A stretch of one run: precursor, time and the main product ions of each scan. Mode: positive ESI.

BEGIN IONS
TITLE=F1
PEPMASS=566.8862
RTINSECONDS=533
95.082 15
103.074 18
129.981 15
135.002 14
145.958 13
158.063 14
158.963 38
161.017 18
162.939 19
174.099 19
213.151 13
216.913 12
226.954 100
267.272 17
267.991 15
296.326 14
311.287 15
474.467 17
475.399 17
505.339 13
520.583 16
563.360 17
564.344 32
564.392 30
564.442 19
564.574 13
564.863 18
565.375 43
END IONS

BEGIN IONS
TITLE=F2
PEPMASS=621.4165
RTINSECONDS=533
124.093 12
135.005 12
145.970 14
175.027 14
197.964 11
211.122 14
215.979 12
216.928 12
226.947 19
229.146 12
241.968 12
243.941 12
297.286 13
311.291 13
315.175 12
316.179 13
334.850 15
335.342 12
340.357 22
389.218 12
431.224 12
561.005 12
585.374 13
617.539 14
618.481 12
618.598 11
619.422 37
621.420 100
END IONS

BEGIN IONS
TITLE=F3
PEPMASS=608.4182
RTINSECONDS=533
150.814 3
155.114 4
184.894 4
196.768 4
202.989 4
226.954 4
255.236 4
265.961 4
266.995 4
269.953 3
282.282 4
283.261 4
289.243 4
294.868 4
300.058 4
302.030 4
333.075 4
335.063 6
387.101 4
415.029 4
563.450 4
566.264 5
605.343 4
605.437 7
605.604 4
606.424 6
606.902 7
608.422 100
END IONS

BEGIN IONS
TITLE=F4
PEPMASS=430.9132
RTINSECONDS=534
97.068 40
123.849 25
143.881 37
158.967 100
191.965 43
226.955 18
232.988 22
283.262 26
294.182 24
296.970 30
304.189 32
311.287 67
311.838 16
312.281 21
312.313 43
313.309 39
333.221 35
362.199 25
388.987 4
428.332 30
429.181 31
429.230 20
429.318 48
END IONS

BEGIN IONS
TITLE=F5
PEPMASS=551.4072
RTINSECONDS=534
112.049 17
130.154 18
183.105 24
194.957 15
200.220 15
215.123 16
218.932 18
222.982 31
235.132 18
239.095 17
251.052 24
270.280 29
296.326 22
298.343 28
299.355 26
311.290 22
312.834 19
313.181 18
370.197 21
371.213 21
383.218 17
400.194 15
438.996 16
440.524 22
445.223 20
485.095 17
549.459 21
551.412 100
END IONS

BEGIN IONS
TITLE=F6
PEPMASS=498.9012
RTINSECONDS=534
100.111 11
116.055 37
135.024 28
158.965 100
159.086 23
159.968 47
163.000 27
197.981 30
217.089 38
226.952 26
233.095 32
243.283 39
340.207 35
346.791 36
347.132 27
354.108 33
371.167 28
411.259 33
421.816 39
423.276 28
469.305 33
474.372 31
479.252 28
496.324 35
496.591 57
497.221 24
END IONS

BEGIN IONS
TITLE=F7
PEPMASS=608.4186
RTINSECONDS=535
110.148 3
158.963 4
161.047 3
167.058 5
191.147 5
274.072 3
285.019 3
301.214 4
316.058 5
317.058 9
320.867 4
321.278 4
324.049 3
333.072 4
335.070 6
371.161 4
400.981 3
546.142 3
558.509 3
559.337 3
564.280 5
565.262 3
593.988 3
604.399 3
605.420 4
606.411 8
606.897 3
608.420 100
END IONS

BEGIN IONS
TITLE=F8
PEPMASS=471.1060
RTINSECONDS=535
116.055 90
116.072 18
117.059 14
129.987 24
136.113 16
143.072 16
158.965 11
161.135 23
172.117 100
173.121 19
174.114 17
183.072 17
184.889 15
190.067 17
202.077 14
204.088 15
226.957 38
286.035 19
293.042 12
386.173 20
406.137 22
407.208 12
427.154 16
431.447 19
432.332 19
445.815 20
469.102 13
469.330 32
END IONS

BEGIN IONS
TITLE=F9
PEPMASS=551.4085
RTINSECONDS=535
133.978 39
135.007 69
145.963 38
151.107 49
155.067 36
181.956 42
184.892 37
187.088 46
213.954 37
228.198 42
237.807 41
255.228 37
298.345 54
311.304 72
314.180 38
357.280 37
369.208 100
369.806 42
393.364 36
399.844 36
414.753 37
425.855 38
481.260 43
497.297 39
498.828 42
514.065 43
548.605 43
551.410 87
END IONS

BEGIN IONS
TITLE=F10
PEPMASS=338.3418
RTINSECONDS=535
95.086 58
97.062 86
97.101 86
107.085 100
111.105 82
135.123 72
225.118 88
255.060 80
256.258 92
290.160 64
308.242 68
END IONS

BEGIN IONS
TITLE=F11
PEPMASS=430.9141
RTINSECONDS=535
111.006 22
134.831 21
158.971 23
161.012 9
163.087 29
165.170 20
171.113 25
198.127 21
206.160 31
211.107 29
226.948 51
234.092 7
244.962 27
259.953 3
280.912 40
284.872 30
304.004 31
310.346 23
311.223 21
311.294 100
312.318 24
349.208 19
375.184 21
391.215 23
413.287 17
429.230 31
429.325 40
END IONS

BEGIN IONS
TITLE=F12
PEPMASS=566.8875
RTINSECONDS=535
158.966 92
161.019 25
162.995 22
179.127 24
226.953 100
228.966 28
252.878 19
270.103 24
283.265 26
287.080 18
296.182 26
343.231 23
369.213 24
373.174 38
399.184 19
487.355 20
497.176 19
503.457 28
519.276 28
526.330 33
529.352 17
563.370 64
564.375 60
564.636 28
564.896 28
565.302 31
565.324 21
565.384 33
END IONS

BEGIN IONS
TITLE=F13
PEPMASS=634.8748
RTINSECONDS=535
109.073 23
157.086 21
224.934 26
226.951 100
232.284 21
265.054 21
283.260 35
292.967 26
294.943 21
310.297 21
311.313 23
327.343 26
333.177 23
362.186 21
372.168 26
379.212 24
389.273 34
412.272 21
428.739 23
448.230 20
469.339 20
475.338 20
534.001 20
554.275 21
563.378 22
598.888 29
631.420 27
632.451 21
END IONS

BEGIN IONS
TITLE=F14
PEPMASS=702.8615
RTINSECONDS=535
106.068 15
107.072 17
122.103 17
158.965 36
226.954 100
235.055 15
242.926 13
243.947 14
294.948 16
299.073 18
312.306 15
362.930 15
377.222 14
399.187 15
430.930 15
442.857 13
470.914 14
521.237 14
538.832 18
557.287 16
641.527 13
670.455 18
699.402 18
699.462 15
699.502 14
699.608 15
700.580 17
700.629 15
END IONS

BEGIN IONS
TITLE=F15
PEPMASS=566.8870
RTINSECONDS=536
122.090 28
150.867 43
158.962 59
180.234 32
181.959 23
197.080 35
226.955 100
230.077 21
231.238 26
236.982 21
261.154 32
267.170 29
273.097 24
295.072 27
297.275 22
311.304 22
319.059 19
325.056 30
348.278 22
369.209 25
370.198 32
534.372 20
543.201 21
563.384 74
564.376 34
564.497 24
565.306 22
565.343 26
END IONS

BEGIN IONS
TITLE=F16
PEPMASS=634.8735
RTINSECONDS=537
158.964 59
191.031 24
196.773 29
226.954 100
240.957 19
265.955 18
289.912 21
308.969 18
346.360 21
349.159 20
369.197 21
371.175 19
409.147 22
411.143 21
418.231 22
458.331 20
474.304 21
480.266 20
531.372 18
591.366 19
593.342 20
598.891 22
631.423 21
631.565 33
632.443 33
633.170 18
633.305 24
633.341 36
END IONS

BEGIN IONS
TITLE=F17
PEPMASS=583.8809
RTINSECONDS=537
107.969 31
135.005 38
155.069 37
158.965 90
162.124 33
184.886 38
216.136 35
243.952 48
250.062 33
252.864 34
265.974 39
271.144 34
309.918 39
309.977 34
310.836 38
311.121 35
320.782 36
326.155 31
362.183 34
375.191 31
418.245 100
459.746 35
474.300 75
535.404 43
542.445 36
581.366 47
581.899 63
582.368 93
END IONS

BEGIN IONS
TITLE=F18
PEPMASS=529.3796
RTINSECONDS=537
123.116 56
129.985 51
136.117 57
139.084 53
140.138 43
158.965 99
197.972 61
209.079 45
212.167 53
234.235 45
254.205 58
255.240 43
255.733 57
255.934 58
283.261 74
310.784 58
342.147 61
342.270 90
371.856 68
382.306 57
463.180 60
473.287 51
482.380 53
487.341 51
526.237 43
527.306 43
527.430 100
529.378 48
END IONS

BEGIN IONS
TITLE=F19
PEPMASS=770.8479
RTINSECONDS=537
120.991 16
129.994 14
135.005 17
145.967 22
158.965 36
183.002 17
183.064 13
226.953 100
227.071 15
229.260 15
242.941 15
249.103 14
250.985 15
265.971 14
294.927 17
295.089 13
297.072 14
305.957 13
352.917 15
378.192 14
416.197 15
430.916 15
435.225 14
439.207 14
539.251 14
621.396 19
728.182 15
768.572 14
END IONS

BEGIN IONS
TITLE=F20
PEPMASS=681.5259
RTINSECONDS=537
158.972 15
199.094 14
226.949 24
247.172 15
270.964 13
281.001 14
297.277 31
305.240 13
311.302 14
343.145 16
371.165 17
396.876 16
436.775 14
440.234 16
474.331 13
495.256 20
544.412 15
551.335 22
607.378 16
644.953 14
650.414 13
666.948 16
677.495 15
678.967 13
679.466 100
679.525 13
679.626 14
681.534 98
END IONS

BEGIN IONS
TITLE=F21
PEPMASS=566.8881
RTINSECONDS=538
98.084 33
107.848 22
121.000 29
140.143 27
158.966 76
178.983 31
210.994 27
217.036 32
217.080 28
224.875 24
224.947 26
226.950 100
249.109 24
266.312 26
297.296 29
298.281 22
315.182 31
371.166 24
394.165 30
451.197 22
459.384 39
489.316 22
563.274 27
563.384 74
564.375 65
565.118 29
565.314 25
565.373 39
END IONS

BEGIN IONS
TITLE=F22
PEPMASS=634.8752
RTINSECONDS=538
129.992 24
154.916 21
158.864 20
158.966 84
168.941 31
179.151 20
184.118 22
211.793 20
223.186 20
226.952 100
227.958 26
228.956 26
240.964 32
242.956 20
263.094 22
283.265 42
311.297 35
326.313 21
399.302 20
410.165 22
411.148 26
475.364 23
555.366 21
570.862 20
598.410 23
631.456 20
632.335 20
632.565 33
END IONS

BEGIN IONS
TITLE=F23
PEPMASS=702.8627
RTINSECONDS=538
105.004 17
122.092 16
130.124 16
158.967 34
162.942 17
170.962 17
172.062 18
226.952 100
227.950 16
235.107 18
240.953 17
243.950 16
245.969 18
265.958 17
269.283 16
270.129 16
294.939 21
299.066 20
324.895 16
362.916 22
371.150 15
408.776 19
430.947 20
659.619 16
667.992 17
669.965 19
699.007 22
699.575 16
END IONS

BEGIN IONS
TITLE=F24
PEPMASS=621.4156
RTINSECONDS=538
158.966 23
159.968 23
191.155 24
216.922 23
224.944 24
226.951 24
227.203 25
240.960 35
270.767 29
275.085 23
283.268 25
311.295 25
315.063 89
317.057 41
319.297 23
333.065 53
334.068 28
335.068 38
352.368 23
411.145 26
459.901 23
521.226 41
522.235 39
523.227 29
618.399 23
619.315 23
619.418 40
621.419 100
END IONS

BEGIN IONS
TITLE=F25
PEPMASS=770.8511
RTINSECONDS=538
129.992 14
158.966 65
161.211 18
165.162 13
188.009 14
189.143 17
192.014 15
219.111 14
226.952 100
227.954 13
243.935 17
279.166 15
301.134 15
329.250 14
362.930 15
371.170 16
378.824 16
383.440 14
443.326 14
446.121 16
502.894 14
511.968 13
553.281 15
605.343 16
638.848 16
663.807 13
664.448 14
718.985 16
END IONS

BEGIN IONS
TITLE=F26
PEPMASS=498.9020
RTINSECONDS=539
108.078 21
134.149 8
144.988 15
158.966 100
158.995 17
159.096 5
160.044 19
160.969 11
168.099 23
184.889 18
191.034 18
218.058 15
226.952 36
227.129 17
245.168 13
301.094 19
321.664 7
322.078 7
352.104 6
401.155 10
447.203 14
497.012 9
END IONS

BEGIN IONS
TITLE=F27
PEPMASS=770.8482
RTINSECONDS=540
115.125 22
158.965 58
184.892 20
190.133 18
214.971 22
219.126 17
226.952 100
253.081 17
259.943 18
264.164 19
271.978 19
289.050 17
289.111 21
301.228 18
320.879 18
329.984 17
362.938 27
363.261 23
364.928 18
371.171 23
388.932 18
430.917 33
447.902 17
460.978 18
465.180 17
507.149 18
541.196 18
767.662 25
END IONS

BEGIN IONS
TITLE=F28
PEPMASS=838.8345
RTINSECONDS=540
145.063 13
158.966 24
173.085 14
181.002 15
193.083 13
226.954 100
252.888 14
269.254 17
281.139 14
294.938 29
362.419 17
362.930 53
363.948 19
402.428 15
409.212 19
430.924 32
431.932 18
437.888 16
565.138 16
571.415 16
577.416 14
593.694 15
604.861 15
766.821 16
801.581 17
835.510 14
836.506 18
836.575 14
END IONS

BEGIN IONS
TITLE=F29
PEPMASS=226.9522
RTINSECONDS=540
131.072 47
159.105 49
167.076 39
168.084 45
169.074 48
169.946 5
170.078 26
171.089 39
175.069 35
183.077 29
184.098 100
185.107 39
197.111 21
209.104 28
210.128 38
211.125 36
225.138 30
225.143 21
END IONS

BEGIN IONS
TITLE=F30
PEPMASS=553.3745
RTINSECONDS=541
180.100 25
213.035 22
214.977 24
216.924 18
231.153 23
240.839 18
280.275 27
298.348 33
298.918 21
303.047 18
313.197 20
314.183 26
316.197 20
340.305 18
341.342 25
376.117 23
399.219 22
440.222 19
451.248 18
465.260 19
495.402 21
516.337 24
534.474 20
550.410 18
550.632 93
551.356 34
551.406 58
551.628 100
END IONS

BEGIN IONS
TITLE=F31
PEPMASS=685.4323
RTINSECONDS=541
108.950 10
171.066 9
173.081 9
215.184 13
221.972 9
226.951 32
243.941 15
260.877 9
265.955 12
293.189 9
297.282 10
311.292 15
313.298 9
325.275 9
371.154 10
388.366 13
407.047 9
429.300 10
500.139 15
537.393 11
619.538 10
643.419 11
680.904 9
682.400 10
682.520 13
683.507 14
683.586 10
685.440 100
END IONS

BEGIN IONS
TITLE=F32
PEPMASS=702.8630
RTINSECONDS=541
124.131 13
133.083 10
158.964 55
169.049 11
180.231 12
184.894 10
190.053 14
197.987 15
226.844 10
226.952 100
227.953 12
228.146 15
239.957 10
240.956 11
251.184 13
305.217 11
329.225 12
362.918 11
375.199 13
423.222 11
431.918 10
440.168 10
451.176 13
502.885 10
550.513 11
590.380 11
654.161 12
700.976 11
END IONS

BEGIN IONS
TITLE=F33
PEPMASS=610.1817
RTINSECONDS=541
104.896 35
112.150 34
147.063 32
148.064 30
150.049 34
221.087 40
226.045 31
239.097 29
241.114 38
255.224 34
266.997 100
281.056 66
282.280 30
283.252 39
287.016 38
299.060 66
301.058 38
311.947 29
341.025 40
355.071 66
357.066 43
359.046 29
400.987 59
419.005 34
419.992 35
539.396 35
607.390 35
608.410 44
END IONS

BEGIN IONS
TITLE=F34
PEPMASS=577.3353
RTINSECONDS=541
108.917 13
125.931 12
168.941 34
170.930 15
171.947 14
180.929 17
181.058 13
183.940 16
186.945 28
240.960 100
241.952 15
242.957 13
243.105 12
243.958 12
282.279 20
305.154 15
306.902 13
317.111 14
371.164 29
371.223 13
409.147 34
411.152 23
452.839 13
539.432 12
571.109 15
575.412 24
575.641 14
577.340 24
END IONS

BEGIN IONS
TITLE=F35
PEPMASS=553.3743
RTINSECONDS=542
129.915 25
142.937 22
149.015 21
226.949 20
298.342 29
299.348 23
301.214 33
311.279 21
313.190 55
315.164 27
369.185 27
370.216 20
371.081 16
429.019 16
432.477 16
436.833 25
466.269 21
516.431 17
518.369 18
536.321 21
541.917 19
544.487 20
546.462 16
550.494 16
550.631 85
551.358 100
551.400 43
551.640 61
END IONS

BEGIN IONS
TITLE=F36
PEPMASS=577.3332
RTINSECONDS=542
130.158 9
136.143 13
147.970 10
156.142 10
168.939 36
170.937 12
177.832 10
180.935 9
186.947 13
187.946 10
190.943 12
222.954 12
223.139 10
226.955 12
240.961 100
241.964 11
241.993 15
242.960 45
371.160 17
409.147 55
410.147 17
411.147 20
507.833 10
536.740 10
574.524 13
575.388 10
575.423 10
577.336 43
END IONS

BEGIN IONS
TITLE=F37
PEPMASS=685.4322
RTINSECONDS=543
129.986 19
145.962 20
155.067 19
161.102 21
167.068 19
171.100 19
173.081 21
215.128 24
226.952 21
253.042 28
297.278 38
307.264 18
312.298 26
325.307 18
328.748 18
343.138 19
374.941 23
377.148 29
401.940 22
409.162 21
459.909 20
617.167 20
681.485 25
682.005 21
683.398 18
683.463 20
683.591 19
685.441 100
END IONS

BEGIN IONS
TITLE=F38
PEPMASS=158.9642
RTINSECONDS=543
131.072 43
133.078 49
144.088 47
145.077 100
146.085 47
END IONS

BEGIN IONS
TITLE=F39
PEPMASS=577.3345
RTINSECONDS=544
150.941 10
151.076 10
152.955 10
163.015 9
170.939 15
186.955 11
188.958 10
222.952 12
223.952 10
233.201 9
240.959 100
241.965 17
242.956 61
243.946 12
270.244 9
372.168 9
402.004 9
409.152 37
411.141 12
412.160 9
444.341 9
518.076 10
574.392 9
574.487 9
574.521 9
574.874 10
575.378 9
577.336 22
END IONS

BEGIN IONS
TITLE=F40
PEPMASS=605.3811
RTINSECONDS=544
128.960 6
158.965 4
197.981 6
208.910 5
226.943 6
265.955 4
266.979 5
282.285 6
283.279 5
285.018 4
317.058 5
324.314 5
362.726 6
391.219 4
400.991 5
409.255 5
410.327 5
449.335 5
475.013 6
518.352 5
535.746 8
537.318 7
537.395 100
538.402 32
538.971 5
539.402 12
540.421 6
602.474 4
END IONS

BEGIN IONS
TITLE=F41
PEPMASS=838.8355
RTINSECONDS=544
135.000 8
158.965 21
184.981 8
200.958 9
226.953 100
228.956 7
233.079 8
252.878 8
253.876 10
294.938 32
323.043 8
326.950 9
327.145 9
336.929 8
362.755 7
362.926 45
363.317 8
370.998 8
430.919 22
431.913 7
459.347 7
463.995 9
489.379 8
537.393 12
635.889 9
730.544 9
801.608 8
836.487 9
END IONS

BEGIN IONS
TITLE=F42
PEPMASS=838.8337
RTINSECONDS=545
117.989 9
126.119 10
158.020 11
158.963 13
182.787 8
205.073 9
226.951 100
243.941 7
255.950 9
278.990 7
294.161 8
343.688 7
352.361 9
356.058 7
361.948 13
362.808 9
362.934 42
430.917 13
432.932 8
466.678 7
537.396 22
538.412 7
538.989 7
600.886 9
647.241 10
730.526 7
744.873 9
797.538 7
END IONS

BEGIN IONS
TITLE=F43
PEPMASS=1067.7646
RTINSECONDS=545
129.988 12
158.964 6
226.950 9
252.870 5
265.978 6
274.052 5
276.936 6
280.915 5
286.901 6
292.191 5
313.182 15
314.187 6
315.094 7
315.185 5
359.163 6
362.926 5
383.654 5
459.367 6
537.401 33
538.407 11
551.414 20
553.372 100
554.378 19
555.366 12
583.903 5
625.009 5
702.416 6
847.598 6
END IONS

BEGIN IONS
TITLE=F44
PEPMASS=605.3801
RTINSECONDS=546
129.990 4
226.955 4
239.085 4
262.820 4
265.965 4
277.212 4
282.271 5
282.743 4
299.063 4
305.262 4
308.005 5
361.290 5
404.278 4
446.997 4
512.226 4
517.384 5
536.990 4
537.396 100
537.606 4
537.812 4
538.396 49
539.400 18
542.525 4
545.408 6
555.372 4
569.361 4
569.845 4
603.411 4
END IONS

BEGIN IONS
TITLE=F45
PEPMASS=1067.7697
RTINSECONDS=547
154.955 5
162.056 6
217.943 5
226.952 6
226.997 5
256.951 5
263.194 5
313.181 11
315.176 8
352.903 5
362.923 6
386.854 5
401.163 5
430.951 6
434.230 5
452.217 6
537.393 14
537.447 5
538.392 19
539.399 6
551.409 22
551.588 5
552.416 11
552.422 6
553.372 100
554.372 56
555.373 11
556.379 12
END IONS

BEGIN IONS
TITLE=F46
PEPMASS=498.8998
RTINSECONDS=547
100.037 27
158.964 100
159.968 46
177.103 6
184.879 29
191.067 44
226.952 69
244.277 6
342.269 32
345.210 27
366.911 14
431.294 36
436.235 42
455.240 31
455.813 21
497.313 17
END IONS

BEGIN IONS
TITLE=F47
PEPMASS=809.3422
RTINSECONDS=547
158.922 12
158.964 74
174.047 13
197.976 12
213.116 12
226.954 100
227.960 31
228.965 12
248.805 23
252.875 15
262.884 19
267.038 14
288.836 12
294.947 16
316.169 14
352.436 17
388.932 12
523.221 12
536.654 15
537.276 20
537.395 45
538.394 24
539.395 18
540.395 20
639.387 14
739.533 14
806.026 13
807.467 13
END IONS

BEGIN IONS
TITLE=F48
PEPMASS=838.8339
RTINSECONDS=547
129.988 22
147.133 17
158.966 83
186.998 16
193.922 22
205.227 17
216.916 15
226.952 100
226.985 24
227.960 20
228.962 16
241.161 18
279.092 19
287.141 23
294.936 17
297.183 18
362.312 19
362.928 49
363.943 17
371.316 16
412.135 20
430.913 20
468.555 15
472.977 13
537.386 39
538.393 17
730.506 14
737.316 15
END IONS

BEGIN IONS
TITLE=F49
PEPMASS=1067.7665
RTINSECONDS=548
155.826 4
226.950 6
268.878 4
281.934 3
313.187 11
333.689 3
388.851 3
420.313 4
420.876 3
431.923 3
514.991 3
526.897 4
537.203 3
537.395 12
538.399 6
539.396 6
546.692 4
551.415 14
552.571 4
553.371 100
554.373 38
555.375 24
556.365 3
556.480 3
559.529 3
861.563 3
960.745 4
1065.218 3
END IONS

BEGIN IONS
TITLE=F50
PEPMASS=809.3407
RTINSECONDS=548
147.081 13
151.980 20
158.968 71
167.053 20
184.889 14
185.889 15
215.149 16
225.814 16
226.853 14
226.951 88
226.988 14
227.958 15
265.959 12
273.174 12
273.868 16
294.940 18
336.141 14
362.934 14
369.210 14
462.518 12
537.393 100
538.386 13
538.472 15
539.382 13
539.415 22
583.846 14
621.349 14
737.494 13
END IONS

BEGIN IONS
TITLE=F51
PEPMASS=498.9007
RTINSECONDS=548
158.963 100
159.965 53
189.061 26
226.865 36
226.941 68
226.959 42
227.961 9
241.192 39
271.099 66
323.254 37
345.225 26
374.371 43
375.219 30
450.395 51
479.244 36
495.336 40
END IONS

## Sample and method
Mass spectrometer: maXis
Sample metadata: method: Bruker maXis qTOF, positive ESI, C18 reversed phase LC-MS/MS; material: natural product library compound MLS001141329; run type: standard
Project: NIH Natural Products Library
